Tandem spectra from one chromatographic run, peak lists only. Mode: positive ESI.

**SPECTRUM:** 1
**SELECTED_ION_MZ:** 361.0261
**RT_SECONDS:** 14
mz | norm. int.
85.0291 | 8.5
97.0281 | 5.3
127.0385 | 23.8
143.0202 | 3.7
145.0480 | 8.5
155.0205 | 5.6
161.0291 | 10.2
162.0752 | 12.6
163.0605 | 4.4
173.0290 | 11.3
174.0360 | 3.7
180.0883 | 4.9
183.0505 | 4.0
185.0417 | 25.6
191.0392 | 4.3
192.0566 | 4.0
203.0522 | 100.0
221.0583 | 3.3
233.0506 | 5.4
263.0627 | 7.2

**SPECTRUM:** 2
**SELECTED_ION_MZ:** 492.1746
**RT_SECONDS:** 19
mz | norm. int.
102.0547 | 3.7
104.0523 | 19.3
133.0312 | 34.7
147.1135 | 3.3
150.0579 | 100.0
151.0599 | 6.5
152.0553 | 4.7

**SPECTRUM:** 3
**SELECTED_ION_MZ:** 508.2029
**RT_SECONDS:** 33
mz | norm. int.
120.0803 | 86.0
121.0835 | 11.7
131.0489 | 3.8
149.0589 | 6.0
166.0863 | 100.0
167.0891 | 10.4

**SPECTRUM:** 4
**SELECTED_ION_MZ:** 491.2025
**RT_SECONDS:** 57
mz | norm. int.
144.0811 | 4.0
146.0594 | 16.1
159.0916 | 3.9
188.0699 | 100.0
189.0726 | 11.5
205.0956 | 20.6
309.0969 | 5.5

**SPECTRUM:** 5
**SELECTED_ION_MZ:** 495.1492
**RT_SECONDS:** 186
mz | norm. int.
331.1020 | 100.0
332.1014 | 12.8
492.1453 | 12.8
493.1482 | 5.8
495.1492 | 69.7

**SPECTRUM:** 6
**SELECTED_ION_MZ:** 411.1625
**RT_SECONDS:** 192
mz | norm. int.
120.0803 | 4.1
203.0527 | 12.7
229.1191 | 15.2
409.1825 | 31.6
411.1623 | 100.0

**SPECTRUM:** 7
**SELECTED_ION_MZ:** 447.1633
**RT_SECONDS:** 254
mz | norm. int.
147.0413 | 2.8
285.0753 | 12.2
287.0510 | 3.2
287.0902 | 4.2
317.0627 | 8.5
445.1515 | 7.6
447.1633 | 100.0

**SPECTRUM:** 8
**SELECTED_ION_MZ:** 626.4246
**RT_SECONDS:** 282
mz | norm. int.
216.1333 | 3.5
227.1733 | 4.3
298.2131 | 5.5
478.9908 | 3.3
541.0107 | 9.1
622.0297 | 3.9
623.0330 | 100.0
624.0335 | 23.4
626.4249 | 15.1

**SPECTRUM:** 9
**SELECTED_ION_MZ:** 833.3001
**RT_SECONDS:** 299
mz | norm. int.
167.0701 | 3.9
175.0356 | 15.5
205.0451 | 5.8
240.0961 | 4.3
242.1499 | 4.1
396.1507 | 3.5
453.1576 | 4.0
467.1890 | 3.1
485.2023 | 4.2
551.1509 | 8.7
552.1444 | 4.9
578.3671 | 4.9
636.2202 | 6.8
831.2838 | 3.7
833.3029 | 100.0

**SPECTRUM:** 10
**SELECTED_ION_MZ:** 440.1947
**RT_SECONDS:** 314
mz | norm. int.
117.0326 | 8.1
145.0279 | 59.8
146.0252 | 4.8
147.0416 | 4.6
149.0596 | 7.1
149.1331 | 3.9
159.1165 | 4.1
177.0549 | 100.0
178.0546 | 11.8
203.1846 | 4.3
307.0914 | 4.5
308.0670 | 14.0
325.1064 | 20.1
351.0830 | 12.2
352.0917 | 4.9
422.1591 | 4.7

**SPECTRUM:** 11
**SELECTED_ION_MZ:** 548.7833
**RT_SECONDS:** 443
mz | norm. int.
356.1814 | 6.1
370.1794 | 4.8
412.7238 | 7.4
413.2314 | 3.1
429.2071 | 2.5
461.7595 | 2.5
462.2568 | 2.6
478.2390 | 7.7
478.7387 | 3.7
534.7889 | 9.3
535.2850 | 7.2
535.7886 | 4.6
536.2828 | 3.5
548.7823 | 100.0

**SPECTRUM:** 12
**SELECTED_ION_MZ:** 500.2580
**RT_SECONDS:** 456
mz | norm. int.
133.0851 | 4.1
291.2306 | 3.5
330.1583 | 3.5
363.6905 | 4.6
364.1937 | 9.3
364.7054 | 4.7
391.2064 | 7.4
412.7235 | 8.8
413.2208 | 6.6
420.7403 | 3.4
429.7182 | 4.7
434.7156 | 3.7
477.7523 | 4.1
486.2562 | 9.1
486.7618 | 5.0
487.2580 | 4.6
491.2520 | 3.4
500.2568 | 100.0

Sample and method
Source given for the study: food metagenome
Instrument: maXis
Preparation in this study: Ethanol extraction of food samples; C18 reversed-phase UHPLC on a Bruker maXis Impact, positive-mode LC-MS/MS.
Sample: method: C18 RP-UHPLC, positive mode, maXis Impact; material: primate browse biscuit 57; food group: Grain_mixtures_zoo_foods_corn_base; extract: ethanol
Data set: GFOP - Food - Plate15 grain
